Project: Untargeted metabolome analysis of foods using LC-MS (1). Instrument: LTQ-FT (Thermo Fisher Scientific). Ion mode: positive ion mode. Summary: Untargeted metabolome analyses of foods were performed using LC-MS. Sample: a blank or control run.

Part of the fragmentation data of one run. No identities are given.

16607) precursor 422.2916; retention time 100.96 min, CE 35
[154.901]=15
[164.926]=10
[239.170]=52
[240.110]=8
[245.127]=8
[253.219]=7
[255.291]=9
[261.264]=13
[263.228]=15
[265.128]=67
[281.171]=21
[287.060]=9
[299.198]=11
[329.956]=8
[333.376]=15
[337.340]=54
[339.279]=8
[348.422]=6
[355.298]=48
[357.107]=28
[371.137]=8
[373.283]=45
[377.311]=55
[386.421]=25
[387.284]=13
[391.166]=27
[404.093]=100
[404.924]=31

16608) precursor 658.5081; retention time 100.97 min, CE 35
[264.993]=3
[309.266]=5
[315.268]=5
[326.362]=3
[359.289]=3
[371.043]=4
[401.430]=2
[416.401]=4
[440.953]=2
[443.677]=6
[456.800]=5
[459.388]=10
[495.723]=3
[502.981]=5
[509.512]=5
[553.119]=3
[553.816]=3
[566.478]=7
[578.742]=2
[591.253]=3
[597.145]=6
[602.450]=6
[605.662]=3
[623.383]=5
[627.286]=2
[639.639]=7
[640.935]=29
[641.555]=100

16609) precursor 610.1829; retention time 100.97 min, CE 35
[221.229]=7
[255.314]=3
[265.931]=3
[266.947]=10
[268.009]=7
[269.030]=4
[281.097]=12
[282.086]=8
[298.777]=5
[355.054]=85
[356.077]=100
[357.185]=67
[371.240]=9
[372.072]=6
[373.092]=9
[411.397]=3
[419.082]=4
[439.024]=3
[490.081]=6
[516.343]=4
[557.610]=2
[562.900]=5
[578.438]=4
[579.043]=10
[580.304]=2
[593.345]=20
[594.582]=17
[595.420]=8

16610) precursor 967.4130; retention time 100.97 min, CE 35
[431.034]=43
[432.212]=6
[445.538]=13
[477.265]=9
[500.494]=12
[562.232]=11
[684.151]=19
[696.744]=5
[711.126]=15
[727.359]=7
[738.602]=7
[739.984]=26
[740.812]=9
[753.645]=17
[754.615]=16
[770.879]=7
[775.863]=13
[835.866]=7
[836.536]=11
[893.741]=11
[899.964]=6
[910.357]=8
[921.186]=8
[922.848]=6
[930.669]=14
[948.969]=100
[949.878]=33
[950.942]=66

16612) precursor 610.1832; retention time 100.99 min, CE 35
[221.125]=3
[267.106]=14
[281.126]=5
[284.913]=2
[327.273]=3
[355.073]=100
[371.056]=6
[415.102]=2
[576.878]=5
[591.531]=12
[592.676]=4

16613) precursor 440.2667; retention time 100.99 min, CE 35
[132.913]=3
[171.102]=5
[190.952]=5
[197.072]=7
[241.264]=3
[257.196]=5
[267.285]=4
[272.073]=3
[280.277]=4
[281.305]=6
[295.160]=4
[313.107]=5
[315.019]=4
[327.148]=4
[349.747]=3
[352.251]=4
[365.873]=5
[372.966]=7
[383.886]=3
[386.926]=5
[391.274]=27
[403.692]=7
[404.940]=13
[408.260]=7
[409.317]=4
[421.759]=56
[422.428]=100
[423.390]=7

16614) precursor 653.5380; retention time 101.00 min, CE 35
[204.924]=4
[265.267]=11
[273.180]=3
[325.237]=2
[341.402]=3
[383.395]=14
[384.405]=4
[389.391]=8
[401.344]=10
[407.139]=3
[425.284]=6
[431.313]=6
[439.413]=12
[443.271]=8
[455.525]=4
[468.386]=3
[471.415]=3
[509.174]=4
[531.319]=2
[599.453]=14
[611.665]=3
[617.426]=8
[618.650]=3
[619.328]=2
[625.460]=4
[634.720]=5
[635.496]=100
[636.381]=6

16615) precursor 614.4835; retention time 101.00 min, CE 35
[221.055]=3
[264.316]=2
[271.073]=5
[353.180]=3
[357.130]=11
[358.223]=8
[358.988]=4
[415.298]=16
[508.996]=2
[529.536]=3
[547.910]=3
[565.207]=3
[578.278]=2
[579.082]=4
[595.386]=3
[596.272]=3
[597.440]=100

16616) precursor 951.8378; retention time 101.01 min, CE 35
[264.833]=3
[404.792]=4
[419.467]=4
[430.913]=4
[432.118]=3
[441.510]=7
[446.352]=4
[519.124]=3
[521.706]=3
[569.029]=4
[621.712]=4
[683.490]=3
[700.169]=14
[701.495]=5
[702.633]=18
[819.548]=7
[823.587]=3
[826.214]=3
[832.252]=7
[866.649]=9
[889.336]=11
[893.298]=2
[935.924]=26
[936.821]=7
[937.899]=100

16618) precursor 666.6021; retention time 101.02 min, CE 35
[235.156]=10
[277.137]=22
[306.937]=8
[366.004]=15
[413.749]=21
[464.551]=5
[468.464]=5
[471.473]=9
[478.565]=6
[499.538]=23
[547.734]=11
[554.216]=11
[574.188]=10
[578.281]=10
[583.611]=29
[585.036]=7
[594.383]=16
[599.600]=9
[609.595]=9
[610.377]=6
[612.107]=6
[613.382]=10
[617.067]=13
[624.679]=6
[630.128]=24
[635.123]=14
[648.391]=100
[649.638]=33

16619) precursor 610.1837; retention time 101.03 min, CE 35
[221.090]=3
[267.070]=12
[281.133]=7
[355.061]=100
[370.781]=2
[489.089]=4
[563.439]=2
[577.065]=5
[591.566]=8
[592.694]=7

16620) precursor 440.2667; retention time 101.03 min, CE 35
[162.922]=3
[185.195]=3
[221.061]=2
[229.080]=3
[245.232]=2
[265.192]=3
[277.300]=3
[281.121]=13
[313.206]=3
[326.321]=3
[339.151]=4
[351.748]=4
[353.399]=7
[357.172]=5
[365.840]=2
[366.821]=5
[368.761]=2
[373.352]=3
[387.005]=3
[388.350]=2
[391.175]=7
[404.909]=3
[408.073]=5
[409.206]=3
[412.051]=4
[422.134]=100
[423.236]=12
[424.114]=2

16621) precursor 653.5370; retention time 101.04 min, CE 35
[247.231]=6
[265.196]=9
[345.332]=6
[369.308]=7
[371.150]=11
[383.330]=19
[385.457]=5
[387.223]=6
[389.385]=6
[401.352]=18
[411.170]=5
[425.169]=5
[439.276]=15
[443.453]=14
[455.450]=10
[471.467]=9
[472.152]=5
[523.445]=4
[525.365]=4
[566.290]=4
[581.525]=4
[586.000]=6
[599.638]=16
[603.730]=3
[625.461]=7
[635.548]=100
[636.294]=4
[636.909]=7

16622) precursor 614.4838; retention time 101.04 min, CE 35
[239.025]=3
[271.160]=2
[314.920]=5
[327.193]=2
[355.082]=2
[357.252]=6
[359.106]=6
[397.110]=4
[415.354]=13
[417.150]=2
[491.109]=3
[547.403]=3
[553.280]=2
[579.130]=3
[596.615]=14
[597.422]=100

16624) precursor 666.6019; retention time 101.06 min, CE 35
[225.194]=19
[283.180]=7
[365.258]=9
[439.340]=15
[452.266]=12
[456.933]=15
[498.454]=7
[500.415]=16
[508.891]=7
[531.651]=7
[535.454]=6
[542.917]=6
[554.353]=34
[559.572]=9
[563.544]=8
[573.238]=7
[581.642]=25
[585.217]=7
[587.046]=12
[599.003]=6
[601.638]=7
[613.224]=8
[616.872]=15
[617.696]=25
[624.822]=6
[634.583]=8
[648.627]=100
[649.596]=44

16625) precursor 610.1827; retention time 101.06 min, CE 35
[237.236]=5
[248.996]=6
[250.811]=3
[267.137]=13
[281.247]=5
[307.977]=2
[332.265]=5
[355.114]=100
[371.260]=2
[400.989]=5
[415.176]=3
[417.824]=2
[450.490]=2
[538.414]=2
[549.781]=3
[550.420]=3
[572.969]=5
[577.132]=3
[591.506]=22
[592.460]=3

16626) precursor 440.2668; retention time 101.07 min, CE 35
[169.184]=4
[173.149]=4
[190.893]=3
[193.084]=4
[215.131]=3
[223.211]=5
[225.221]=6
[240.272]=7
[244.906]=6
[255.049]=3
[263.328]=7
[267.158]=7
[311.847]=5
[335.317]=3
[336.002]=4
[339.317]=9
[365.942]=3
[373.039]=4
[374.366]=4
[386.890]=5
[390.792]=4
[396.884]=4
[403.471]=7
[404.862]=8
[409.021]=6
[409.718]=4
[422.272]=100
[423.289]=16

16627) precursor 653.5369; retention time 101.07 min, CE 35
[247.211]=3
[261.225]=3
[311.059]=5
[323.287]=6
[349.419]=3
[371.446]=6
[383.394]=8
[387.339]=8
[389.402]=6
[401.293]=4
[417.491]=9
[423.786]=4
[425.262]=9
[439.418]=13
[455.429]=5
[457.339]=3
[475.362]=3
[498.554]=4
[509.333]=3
[563.508]=4
[569.148]=5
[584.258]=3
[596.896]=3
[599.636]=17
[611.708]=5
[617.617]=5
[625.579]=4
[635.596]=100

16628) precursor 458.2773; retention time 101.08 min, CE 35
[149.950]=5
[163.029]=12
[175.151]=7
[187.035]=23
[191.004]=9
[204.858]=6
[205.864]=9
[207.109]=22
[211.150]=7
[233.254]=8
[297.055]=16
[336.321]=7
[343.763]=15
[362.390]=6
[388.432]=9
[399.907]=6
[408.487]=6
[409.137]=46
[411.303]=13
[413.338]=13
[414.453]=9
[417.112]=10
[423.228]=12
[426.780]=24
[427.422]=19
[439.279]=44
[440.304]=100
[441.095]=37

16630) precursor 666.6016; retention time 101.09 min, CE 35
[222.225]=31
[237.093]=25
[260.926]=18
[324.233]=27
[333.158]=40
[418.390]=35
[453.473]=27
[464.439]=37
[475.580]=44
[487.168]=28
[498.653]=100
[499.451]=43
[509.540]=53
[510.245]=37
[521.204]=32
[525.337]=24
[553.324]=45
[576.428]=18
[577.854]=19
[582.630]=20
[599.272]=36
[609.536]=23
[613.135]=73
[620.706]=22
[628.038]=39
[648.390]=74
[649.262]=80
[649.907]=59

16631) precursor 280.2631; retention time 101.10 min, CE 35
[156.125]=4
[165.118]=3
[184.200]=2
[245.250]=45
[249.036]=15
[263.113]=100

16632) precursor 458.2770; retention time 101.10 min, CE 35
[165.108]=7
[171.071]=6
[179.070]=4
[180.861]=7
[186.951]=14
[188.959]=8
[207.029]=6
[226.142]=6
[267.319]=5
[270.925]=4
[273.025]=4
[300.164]=6
[319.808]=8
[355.657]=4
[373.734]=4
[382.272]=6
[387.189]=8
[391.660]=4
[406.737]=11
[408.083]=4
[409.458]=5
[412.333]=4
[416.461]=11
[422.876]=8
[425.674]=6
[426.800]=9
[439.980]=100
[441.497]=5

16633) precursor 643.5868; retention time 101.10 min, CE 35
[269.247]=8
[281.166]=13
[301.058]=11
[303.200]=10
[373.312]=11
[392.125]=8
[414.964]=32
[446.362]=10
[453.147]=8
[463.125]=20
[465.426]=22
[477.281]=9
[523.327]=9
[525.031]=10
[539.628]=15
[544.388]=22
[550.053]=8
[551.639]=19
[577.433]=15
[584.468]=31
[591.520]=11
[595.626]=14
[602.941]=11
[608.102]=9
[609.292]=70
[612.790]=34
[626.081]=100
[627.327]=62

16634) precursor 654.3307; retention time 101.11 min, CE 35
[205.036]=6
[324.273]=6
[327.332]=6
[351.135]=4
[383.425]=26
[389.257]=5
[400.958]=14
[405.255]=5
[407.036]=15
[425.469]=11
[429.491]=4
[431.142]=7
[443.483]=8
[471.702]=6
[472.475]=8
[487.242]=9
[502.091]=5
[548.356]=6
[587.534]=7
[595.585]=6
[599.617]=23
[600.768]=6
[605.457]=4
[618.336]=5
[626.180]=7
[635.623]=92
[636.640]=39
[637.275]=100

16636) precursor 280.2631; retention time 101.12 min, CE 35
[151.079]=2
[163.113]=2
[165.105]=4
[170.093]=3
[179.058]=3
[184.107]=2
[245.248]=44
[249.075]=10
[263.179]=100

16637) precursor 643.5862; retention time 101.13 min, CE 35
[237.023]=7
[282.239]=4
[311.268]=5
[337.192]=3
[349.175]=13
[356.390]=4
[379.392]=5
[392.477]=4
[397.391]=15
[434.324]=7
[486.310]=24
[509.191]=21
[515.456]=17
[517.356]=5
[556.412]=7
[562.299]=19
[565.030]=15
[573.365]=6
[579.474]=22
[585.449]=6
[608.349]=7
[625.592]=100
[626.551]=13

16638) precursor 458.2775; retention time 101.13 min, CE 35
[163.100]=13
[179.135]=3
[182.069]=16
[185.175]=13
[187.081]=19
[206.965]=10
[209.224]=7
[219.046]=6
[229.059]=6
[231.097]=10
[236.885]=28
[283.087]=12
[288.357]=6
[315.002]=5
[325.269]=4
[344.361]=8
[364.163]=6
[367.316]=24
[371.324]=5
[398.836]=4
[404.997]=8
[408.403]=6
[409.350]=48
[410.148]=4
[417.254]=15
[427.362]=33
[440.371]=100
[441.061]=32

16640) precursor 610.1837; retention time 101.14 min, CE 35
[220.980]=2
[267.040]=14
[268.117]=4
[281.143]=9
[284.985]=3
[355.055]=100
[356.073]=32
[371.060]=9
[372.039]=5
[489.079]=2
[578.122]=3
[592.229]=3
[593.342]=7

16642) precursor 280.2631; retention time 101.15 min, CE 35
[142.058]=2
[163.040]=2
[165.021]=3
[170.153]=3
[178.997]=3
[184.120]=2
[189.105]=2
[224.186]=3
[245.198]=49
[249.039]=5
[263.168]=100

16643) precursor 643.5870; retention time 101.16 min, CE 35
[209.147]=15
[220.100]=18
[287.361]=10
[288.253]=11
[313.365]=10
[392.337]=14
[397.104]=9
[433.063]=9
[434.144]=36
[441.138]=22
[449.082]=20
[487.316]=9
[491.996]=6
[507.886]=12
[543.558]=11
[547.508]=10
[550.832]=10
[579.792]=6
[585.776]=8
[593.309]=14
[594.407]=14
[598.402]=13
[607.701]=23
[608.506]=13
[615.218]=22
[624.669]=29
[625.670]=100
[626.504]=8

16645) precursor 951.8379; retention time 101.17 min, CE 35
[361.397]=2
[365.373]=2
[423.445]=4
[430.984]=3
[447.092]=4
[450.916]=5
[501.814]=3
[643.639]=5
[682.225]=3
[697.775]=3
[729.969]=2
[745.728]=3
[763.365]=4
[764.698]=3
[773.243]=4
[857.741]=4
[902.335]=8
[933.591]=6
[934.467]=4
[935.965]=100

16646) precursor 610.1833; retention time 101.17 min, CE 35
[221.061]=5
[267.102]=14
[268.078]=4
[281.175]=6
[284.874]=2
[355.070]=100
[356.107]=32
[370.986]=6
[372.030]=2
[576.955]=5
[577.823]=4
[592.748]=11

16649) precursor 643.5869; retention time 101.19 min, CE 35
[205.783]=25
[236.146]=28
[307.841]=38
[356.800]=13
[371.430]=8
[372.328]=46
[393.343]=33
[408.778]=68
[416.259]=13
[430.282]=31
[434.174]=26
[452.068]=72
[463.399]=37
[471.674]=11
[498.668]=10
[504.263]=17
[549.102]=10
[553.036]=12
[557.728]=20
[576.054]=41
[578.047]=34
[585.447]=35
[606.331]=16
[607.335]=59
[612.329]=68
[624.585]=59
[625.586]=100
[626.350]=8

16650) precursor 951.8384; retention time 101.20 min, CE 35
[321.367]=3
[390.941]=2
[431.109]=13
[472.484]=3
[499.259]=3
[517.463]=4
[575.404]=3
[642.957]=2
[697.218]=3
[697.829]=4
[701.241]=5
[744.430]=8
[837.314]=3
[894.002]=2
[914.017]=5
[933.459]=9
[935.842]=100

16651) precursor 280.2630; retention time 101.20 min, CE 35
[135.074]=2
[185.093]=2
[205.245]=3
[239.117]=3
[245.219]=11
[246.288]=43
[250.116]=3
[263.238]=22
[264.209]=100

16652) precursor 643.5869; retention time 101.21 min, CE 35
[281.185]=13
[293.310]=15
[314.051]=21
[319.055]=21
[345.008]=21
[379.126]=9
[396.783]=13
[405.233]=12
[418.490]=9
[427.314]=18
[433.139]=10
[466.778]=15
[475.408]=11
[518.310]=11
[523.441]=18
[527.424]=15
[569.364]=14
[577.227]=18
[579.284]=14
[585.453]=16
[588.303]=11
[595.615]=12
[601.332]=11
[608.757]=28
[609.538]=25
[626.767]=100
[627.968]=22
[630.534]=18

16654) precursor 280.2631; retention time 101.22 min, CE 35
[95.018]=2
[137.012]=2
[169.145]=2
[180.178]=2
[205.212]=2
[250.171]=4
[263.139]=20
[264.184]=100

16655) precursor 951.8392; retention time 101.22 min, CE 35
[331.181]=3
[431.122]=13
[433.159]=4
[446.925]=7
[517.514]=5
[697.354]=10
[701.611]=9
[722.294]=2
[740.310]=3
[751.925]=4
[763.561]=3
[888.970]=3
[903.495]=2
[926.923]=4
[931.390]=2
[934.510]=2
[935.857]=100

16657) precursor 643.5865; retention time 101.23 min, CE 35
[253.205]=9
[259.124]=17
[272.780]=14
[275.303]=29
[281.860]=9
[303.141]=10
[359.291]=22
[365.086]=28
[378.073]=11
[386.471]=27
[406.751]=12
[414.273]=9
[446.959]=21
[481.715]=12
[498.484]=10
[577.425]=75
[586.404]=18
[587.895]=17
[590.231]=12
[591.107]=10
[591.916]=14
[593.063]=19
[595.340]=31
[603.072]=14
[609.822]=10
[611.366]=16
[626.449]=100
[627.515]=80

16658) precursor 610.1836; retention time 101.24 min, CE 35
[267.104]=11
[268.051]=4
[281.129]=9
[282.197]=2
[355.083]=100
[356.142]=28
[370.939]=7
[372.076]=3
[415.149]=3
[577.024]=4
[577.955]=3
[592.709]=6
[593.596]=4

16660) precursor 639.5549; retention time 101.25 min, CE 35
[219.239]=2
[359.397]=2
[369.162]=8
[371.014]=4
[373.259]=3
[386.289]=2
[386.992]=2
[388.833]=6
[389.476]=37
[406.948]=11
[429.215]=4
[430.192]=2
[447.406]=3
[520.701]=3
[537.382]=3
[539.325]=2
[551.370]=3
[561.517]=2
[563.333]=3
[569.320]=7
[573.324]=2
[583.502]=4
[603.543]=6
[608.367]=3
[611.510]=37
[621.539]=100
[622.167]=7

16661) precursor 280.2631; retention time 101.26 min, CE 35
[180.142]=2
[222.144]=2
[225.173]=2
[239.246]=3
[245.189]=10
[246.231]=46
[250.137]=2
[263.191]=22
[264.178]=100

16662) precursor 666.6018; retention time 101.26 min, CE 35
[218.975]=4
[273.279]=7
[279.203]=4
[357.164]=4
[406.451]=15
[417.358]=9
[457.672]=6
[495.714]=4
[501.222]=7
[510.197]=4
[523.720]=6
[533.373]=4
[537.438]=4
[554.659]=9
[558.232]=5
[569.232]=4
[579.161]=5
[581.748]=6
[597.366]=13
[604.398]=7
[618.863]=13
[622.621]=12
[623.439]=6
[626.473]=10
[631.434]=15
[643.115]=8
[649.594]=100
[650.522]=15

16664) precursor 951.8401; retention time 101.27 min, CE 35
[413.413]=2
[431.092]=12
[431.870]=6
[433.270]=7
[447.539]=2
[472.192]=4
[477.210]=2
[565.673]=3
[566.609]=3
[603.629]=2
[683.049]=5
[697.877]=4
[699.217]=2
[761.446]=2
[827.055]=5
[831.093]=4
[872.698]=4
[883.715]=2
[893.860]=11
[899.635]=3
[916.763]=2
[924.322]=3
[934.787]=7
[935.746]=22
[936.868]=100

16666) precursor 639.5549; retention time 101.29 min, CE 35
[186.911]=2
[191.093]=2
[229.238]=4
[249.201]=3
[327.404]=2
[369.386]=16
[371.325]=34
[373.415]=5
[387.168]=9
[389.238]=28
[407.237]=9
[412.403]=4
[569.559]=3
[583.307]=4
[593.076]=2
[603.301]=3
[611.473]=34
[621.519]=100

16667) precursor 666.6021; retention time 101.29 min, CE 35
[367.289]=5
[369.073]=7
[385.318]=4
[388.880]=4
[395.249]=7
[411.427]=11
[415.464]=7
[421.429]=9
[431.482]=5
[451.331]=9
[457.481]=4
[463.231]=18
[481.498]=8
[490.811]=6
[498.539]=9
[539.678]=8
[573.824]=4
[577.433]=5
[582.578]=6
[597.458]=9
[600.441]=5
[609.740]=6
[610.865]=5
[623.555]=5
[625.521]=14
[626.365]=5
[649.351]=100
[650.064]=22

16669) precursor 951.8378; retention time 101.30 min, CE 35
[295.296]=5
[430.949]=7
[431.938]=9
[433.169]=2
[446.954]=6
[449.094]=6
[462.270]=3
[477.206]=3
[488.455]=3
[517.189]=6
[697.698]=5
[700.388]=2
[701.816]=4
[702.424]=3
[713.586]=2
[741.519]=2
[831.290]=4
[835.620]=2
[879.174]=2
[892.084]=2
[893.844]=7
[894.489]=5
[910.823]=2
[930.374]=8
[934.775]=11
[935.710]=38
[936.754]=100
[937.574]=5

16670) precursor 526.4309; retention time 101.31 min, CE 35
[315.207]=3
[327.243]=8
[509.233]=100

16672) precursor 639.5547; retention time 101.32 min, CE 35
[205.150]=6
[218.883]=2
[317.273]=4
[343.348]=7
[369.372]=11
[371.222]=14
[373.091]=2
[387.432]=3
[389.308]=41
[406.353]=3
[407.015]=13
[408.373]=3
[412.309]=3
[429.807]=4
[470.319]=2
[547.496]=3
[603.508]=3
[611.670]=42
[621.482]=100

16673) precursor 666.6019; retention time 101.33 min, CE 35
[389.023]=9
[399.055]=7
[401.287]=12
[406.451]=4
[415.267]=8
[428.962]=10
[431.102]=4
[439.429]=6
[446.506]=6
[456.826]=14
[469.195]=5
[481.501]=7
[499.558]=10
[555.556]=5
[565.349]=12
[590.435]=6
[593.610]=4
[595.761]=4
[600.367]=12
[604.542]=7
[618.647]=5
[621.587]=7
[623.673]=6
[626.349]=6
[632.132]=6
[649.394]=100
[650.740]=12
[652.396]=7

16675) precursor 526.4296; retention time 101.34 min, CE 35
[315.013]=4
[327.251]=9
[477.022]=3
[484.560]=3
[509.259]=100
